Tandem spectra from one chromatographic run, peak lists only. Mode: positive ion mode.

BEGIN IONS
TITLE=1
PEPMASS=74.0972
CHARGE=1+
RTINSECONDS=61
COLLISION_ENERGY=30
74.0970 100
72.0815 2
56.0503 1
END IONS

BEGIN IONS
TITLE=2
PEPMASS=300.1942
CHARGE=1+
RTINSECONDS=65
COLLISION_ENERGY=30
212.0948 100
213.0981 9
103.0393 4
89.0602 3
74.0970 3
72.0815 3
89.1077 2
214.0904 2
86.0969 1
END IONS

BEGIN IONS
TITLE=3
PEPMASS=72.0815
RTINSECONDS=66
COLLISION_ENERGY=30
72.0815 100
55.0551 4
56.0504 2
70.0659 2
57.0582 1
END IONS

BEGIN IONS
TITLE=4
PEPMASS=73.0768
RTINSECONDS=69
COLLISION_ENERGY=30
55.0550 100
56.0503 90
73.0767 77
53.9984 16
53.0394 15
END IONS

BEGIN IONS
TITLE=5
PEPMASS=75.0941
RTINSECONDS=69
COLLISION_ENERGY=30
74.0971 100
75.1004 5
END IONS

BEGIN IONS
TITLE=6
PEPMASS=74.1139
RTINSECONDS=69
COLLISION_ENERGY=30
72.0815 100
END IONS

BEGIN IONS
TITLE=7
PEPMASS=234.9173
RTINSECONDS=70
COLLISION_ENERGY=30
128.9535 100
144.9930 6
112.0735 2
END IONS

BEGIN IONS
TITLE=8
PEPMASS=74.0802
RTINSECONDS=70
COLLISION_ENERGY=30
72.0815 100
END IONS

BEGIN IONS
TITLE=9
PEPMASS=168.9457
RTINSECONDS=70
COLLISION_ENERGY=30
167.1542 100
128.9535 18
109.0651 5
123.0805 1
122.0965 1
72.0815 1
81.0705 1
139.1229 1
99.0921 1
END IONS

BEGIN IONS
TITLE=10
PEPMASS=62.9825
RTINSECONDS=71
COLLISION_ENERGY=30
62.9826 100
61.0405 34
57.4665 2
END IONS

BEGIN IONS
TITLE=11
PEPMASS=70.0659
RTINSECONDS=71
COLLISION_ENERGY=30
70.0659 100
68.0502 4
53.0395 1
53.0030 1
END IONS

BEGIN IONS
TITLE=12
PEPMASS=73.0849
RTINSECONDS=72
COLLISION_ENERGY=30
56.0503 100
73.0849 85
55.0551 62
END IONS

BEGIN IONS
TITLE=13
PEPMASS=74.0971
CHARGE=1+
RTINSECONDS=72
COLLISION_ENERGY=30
74.0971 100
72.0815 3
END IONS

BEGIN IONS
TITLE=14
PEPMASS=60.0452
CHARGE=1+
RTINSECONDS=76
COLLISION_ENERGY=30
60.0452 100
58.0660 14
END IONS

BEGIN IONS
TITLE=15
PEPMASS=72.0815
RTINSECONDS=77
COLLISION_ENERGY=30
72.0815 100
55.0551 7
56.0504 3
70.0659 2
57.0582 1
END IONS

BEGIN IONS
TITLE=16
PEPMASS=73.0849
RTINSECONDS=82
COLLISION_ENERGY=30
55.0551 100
73.0848 82
56.0503 36
57.0581 26
END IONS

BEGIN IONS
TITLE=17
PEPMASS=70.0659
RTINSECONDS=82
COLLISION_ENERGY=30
70.0659 100
68.0502 4
55.0550 1
END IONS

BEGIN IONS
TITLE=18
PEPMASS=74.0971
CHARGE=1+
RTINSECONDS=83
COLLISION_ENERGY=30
74.0971 100
72.0815 9
55.0551 1
END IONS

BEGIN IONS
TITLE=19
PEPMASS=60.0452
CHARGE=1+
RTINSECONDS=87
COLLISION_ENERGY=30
60.0452 100
58.0660 12
END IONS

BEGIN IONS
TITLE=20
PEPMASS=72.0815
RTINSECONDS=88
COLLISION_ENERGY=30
72.0815 100
55.0551 6
70.0659 2
56.0504 1
57.0582 1
END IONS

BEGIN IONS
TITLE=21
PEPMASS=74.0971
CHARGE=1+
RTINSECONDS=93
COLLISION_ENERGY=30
74.0971 100
72.0815 16
55.0551 1
56.0503 1
END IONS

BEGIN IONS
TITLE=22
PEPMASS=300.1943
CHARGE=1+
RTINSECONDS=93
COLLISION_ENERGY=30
212.0948 100
213.0987 5
214.0904 1
72.0815 1
END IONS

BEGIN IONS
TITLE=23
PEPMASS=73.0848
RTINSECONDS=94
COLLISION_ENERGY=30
55.0551 100
73.0848 79
56.0503 25
57.0581 9
END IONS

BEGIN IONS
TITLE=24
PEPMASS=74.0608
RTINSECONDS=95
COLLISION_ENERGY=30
72.0815 100
55.0551 6
74.0607 4
56.0503 3
END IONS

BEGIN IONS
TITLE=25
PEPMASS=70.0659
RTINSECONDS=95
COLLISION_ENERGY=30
70.0659 100
68.0503 4
60.0698 1
53.0395 1
END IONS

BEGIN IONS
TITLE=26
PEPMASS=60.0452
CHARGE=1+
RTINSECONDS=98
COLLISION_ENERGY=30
60.0452 100
58.0660 9
END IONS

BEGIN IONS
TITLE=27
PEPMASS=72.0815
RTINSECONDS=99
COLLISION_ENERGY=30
72.0815 100
55.0551 6
70.0659 1
57.0582 1
56.0504 1
END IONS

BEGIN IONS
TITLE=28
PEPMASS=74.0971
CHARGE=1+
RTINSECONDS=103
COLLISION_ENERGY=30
74.0971 100
72.0815 26
55.0551 2
56.0504 1
END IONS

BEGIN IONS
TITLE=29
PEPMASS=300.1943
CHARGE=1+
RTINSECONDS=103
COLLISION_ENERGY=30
212.0948 100
213.0986 7
89.1077 3
72.0814 2
END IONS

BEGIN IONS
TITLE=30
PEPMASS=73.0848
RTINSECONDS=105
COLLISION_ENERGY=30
55.0551 100
73.0848 97
56.0503 25
57.0581 20
END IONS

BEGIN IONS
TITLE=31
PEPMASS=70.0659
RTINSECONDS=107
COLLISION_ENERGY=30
70.0659 100
68.0502 7
53.0030 1
64.0976 1
END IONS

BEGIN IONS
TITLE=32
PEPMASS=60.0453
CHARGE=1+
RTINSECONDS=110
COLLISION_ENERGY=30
60.0452 100
58.0660 7
END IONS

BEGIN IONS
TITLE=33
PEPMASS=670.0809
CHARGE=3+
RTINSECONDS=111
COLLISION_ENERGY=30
308.2582 100
145.0607 84
280.2633 64
395.2903 58
251.2368 52
413.3010 46
326.2688 43
484.2749 40
755.3908 40
215.1389 39
854.4584 37
284.1390 35
284.1967 30
540.8172 28
270.1808 26
187.1437 25
309.2612 25
344.2247 25
585.2847 25
415.1798 24
233.2264 22
684.3540 22
327.0995 21
855.4622 21
213.1593 20
484.7752 19
967.5399 19
383.2649 19
233.1497 19
613.2327 18
541.3184 18
496.3491 18
299.1385 17
427.7339 17
281.2675 17
514.2472 16
END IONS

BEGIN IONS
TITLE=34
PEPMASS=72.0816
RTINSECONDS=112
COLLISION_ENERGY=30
72.0815 100
55.0551 19
70.0659 5
57.0582 4
56.0504 3
56.0585 1
53.0395 1
END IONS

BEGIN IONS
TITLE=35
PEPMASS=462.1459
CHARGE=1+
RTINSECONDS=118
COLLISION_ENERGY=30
165.0909 100
359.0277 64
91.0578 27
360.0280 21
167.0553 21
73.0475 17
166.0941 15
149.0448 6
164.0831 6
414.3482 5
225.0426 5
149.0959 5
341.0161 5
460.3539 4
151.0752 4
223.0632 4
95.0859 3
342.9966 3
415.3518 3
429.0876 3
81.0705 3
89.0602 3
205.1221 3
69.0706 2
109.1014 2
83.0861 2
442.3428 2
97.1016 2
361.0248 2
444.3465 2
57.0707 2
71.0863 2
189.1272 2
123.1169 2
324.9850 2
443.3468 2
END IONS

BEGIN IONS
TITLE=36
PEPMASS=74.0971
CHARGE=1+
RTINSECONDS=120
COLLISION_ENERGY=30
74.0971 100
72.0815 14
55.0551 4
72.0717 4
57.0582 1
56.0503 1
70.0561 1
END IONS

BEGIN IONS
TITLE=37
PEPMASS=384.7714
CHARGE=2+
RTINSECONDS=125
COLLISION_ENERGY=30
70.0659 100
102.0917 35
128.1070 11
123.1169 10
215.1387 10
334.7271 10
267.1335 9
97.0652 8
384.7714 8
86.0970 8
180.1018 7
109.0650 7
585.3734 7
116.0708 7
283.0299 6
119.0493 6
361.0250 6
57.0707 5
234.1773 5
140.0704 5
81.0705 5
229.1543 5
105.0702 5
360.0282 5
109.1014 5
202.1071 5
95.0859 5
301.0404 4
71.0692 4
62.0609 4
335.2286 4
72.0815 4
85.0653 4
59.0500 4
87.0905 3
184.1695 3
END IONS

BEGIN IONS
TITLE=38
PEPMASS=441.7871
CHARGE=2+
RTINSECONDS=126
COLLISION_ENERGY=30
149.0960 100
117.0911 74
165.0909 62
89.0602 61
123.1169 56
70.0659 53
102.0917 43
216.1228 38
95.0859 37
81.0704 37
109.1014 36
230.1132 34
189.1272 31
133.0859 29
83.0861 27
86.0969 26
334.7270 25
69.0706 25
116.0708 24
311.2710 23
72.0815 23
97.1016 20
71.0862 19
87.0905 18
202.1071 18
139.0753 18
315.1698 16
182.1473 16
121.1012 16
175.1325 15
85.1017 15
102.1093 15
133.1228 14
149.1324 14
135.1167 14
117.1282 14
END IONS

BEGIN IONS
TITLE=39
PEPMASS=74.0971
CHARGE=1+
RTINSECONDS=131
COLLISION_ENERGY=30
74.0971 100
72.0815 25
55.0551 8
72.0717 7
70.0561 2
56.0503 2
57.0581 1
56.0584 1
57.0343 1
END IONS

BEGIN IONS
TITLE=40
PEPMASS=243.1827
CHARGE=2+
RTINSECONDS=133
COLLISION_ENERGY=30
102.0916 100
226.1796 84
193.1382 62
302.1954 52
86.0969 46
123.1168 45
243.1827 43
91.0546 38
62.0608 28
245.1280 27
184.0965 20
345.2374 19
81.0704 15
85.0652 15
57.0707 15
180.1744 14
198.1848 13
193.6399 13
169.0856 12
196.0423 12
84.0813 12
95.0859 12
100.0218 11
202.1069 10
163.1478 10
303.1988 9
72.0814 9
121.1012 9
128.1069 9
109.1013 9
424.3047 9
143.0938 8
245.0947 8
173.1227 7
83.0860 7
70.0658 7
END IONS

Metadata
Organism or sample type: Mus musculus gut microbiota
Instrument: Thermo Q Exactive Orbitrap
This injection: material: culture medium of fecal microbiota; time: 24 h; treatment: 13C-cellulose; dose: 4 g/L; method: HILIC positive mode; matrix: Media
Dataset: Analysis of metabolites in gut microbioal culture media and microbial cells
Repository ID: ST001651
